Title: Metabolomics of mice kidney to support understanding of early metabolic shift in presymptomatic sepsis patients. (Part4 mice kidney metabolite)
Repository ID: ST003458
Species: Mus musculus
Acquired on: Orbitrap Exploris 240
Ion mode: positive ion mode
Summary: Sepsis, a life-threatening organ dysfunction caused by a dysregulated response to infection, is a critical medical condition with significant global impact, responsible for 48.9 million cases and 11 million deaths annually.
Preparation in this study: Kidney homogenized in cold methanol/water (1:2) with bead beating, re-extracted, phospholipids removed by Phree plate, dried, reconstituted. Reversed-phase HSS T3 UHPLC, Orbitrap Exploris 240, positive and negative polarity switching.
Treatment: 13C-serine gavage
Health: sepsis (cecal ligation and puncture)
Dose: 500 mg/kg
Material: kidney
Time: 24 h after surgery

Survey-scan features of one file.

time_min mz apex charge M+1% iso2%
5.58 375.224 1.0e6 - - -
5.58 572.145 9.6e5 - - -
5.58 604.331 8.3e5 3 89 -
5.58 331.165 7.8e5 - - -
5.58 349.167 7.8e5 - - -
5.58 791.145 7.6e5 - - -
5.58 697.327 7.3e5 1 45 -
5.58 349.154 7.1e5 - - -
5.58 347.193 6.2e5 - - -
5.58 549.154 5.3e5 - - -
5.58 534.192 5.3e5 - - -
5.58 538.298 5.2e5 - - -
5.58 107.049 5.2e5 - - -
5.58 769.163 5.1e5 - - -
5.58 167.083 4.3e5 - - -
5.58 437.215 3.8e5 - - -
5.60 246.145 1.5e6 - - -
5.60 150.058 9.1e5 - - -
5.60 271.109 8.7e5 - - -
5.60 436.230 5.9e5 - - -
5.60 436.255 5.9e5 - - -
5.60 306.148 4.4e5 - - -
5.60 185.128 4.3e5 - - -
5.60 361.209 4.1e5 - - -
5.60 384.772 4.0e5 - - -
5.60 268.127 3.8e5 - - -
5.61 555.307 2.3e6 2 53 -
5.61 452.740 1.2e6 2 45 -
5.61 643.391 1.1e6 2 67 -
5.61 473.308 1.1e6 - - -
5.61 545.810 9.0e5 2 66 -
5.61 361.245 8.1e5 - - -
5.61 458.301 6.8e5 - - -
5.61 410.192 6.7e5 - - -
5.61 614.362 6.3e5 - - -
5.61 393.250 5.6e5 - - -
5.61 329.218 5.1e5 - - -
5.61 304.150 4.4e5 - - -
5.61 483.247 4.1e5 2 89 -
5.61 376.196 3.9e5 - - -
